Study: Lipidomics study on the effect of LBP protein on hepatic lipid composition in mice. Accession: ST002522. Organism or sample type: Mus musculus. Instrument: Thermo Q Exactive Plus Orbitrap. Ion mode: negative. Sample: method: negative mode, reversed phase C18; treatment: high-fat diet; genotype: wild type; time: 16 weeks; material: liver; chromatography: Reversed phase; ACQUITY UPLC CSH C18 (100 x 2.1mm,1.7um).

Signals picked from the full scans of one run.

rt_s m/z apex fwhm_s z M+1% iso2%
177 782.2745 1.4e5 9 1 39 -
177 902.2758 1.4e5 7 - - -
177 612.3849 1.3e5 9 - - -
177 850.2617 1.1e5 12 1 73 -
177 585.3496 1.0e5 9 - - -
177 804.2581 9.6e4 12 - - -
177 781.2689 9.5e4 9 - - -
177 270.2136 7.4e4 23 - - -
177 798.2419 6.8e4 9 - - -
177 872.2446 6.4e4 9 - - -
177 309.1687 6.3e4 19 - - -
177 328.9014 6.1e4 19 - - -
177 264.8707 6.0e4 32 - - -
177 778.2737 5.9e4 11 - - -
177 217.1060 5.7e4 31 - - -
177 628.3160 5.3e4 8 - - -
178 594.3745 2.0e5 13 1 30 -
178 666.3944 1.2e5 13 - - -
178 710.2881 1.1e5 9 - - -
178 970.2624 1.0e5 5 - - -
178 214.9507 5.7e4 42 - - -
178 257.2104 4.8e4 15 - - -
178 856.2773 4.5e4 9 - - -
178 680.3721 4.5e4 9 - - -
180 327.2305 3.7e5 11 1 28 -
180 352.2834 8.7e4 8 - - -
180 335.8886 6.0e4 16 - - -
180 294.1772 5.6e4 20 - - -
181 229.9138 3.4e5 9 - - -
181 227.8924 2.8e5 8 - - -
181 218.8143 2.7e5 12 - - -
181 367.9039 2.6e5 32 1 25 -
181 270.7491 2.6e5 7 - - -
181 241.9446 2.1e5 12 - - -
181 299.9169 2.1e5 20 - - -
181 362.8727 2.0e5 31 - - -
181 229.8723 1.9e5 8 - - -
181 268.7510 1.8e5 15 - - -
181 305.9157 1.7e5 13 - - -
181 410.8619 1.3e5 17 - - -
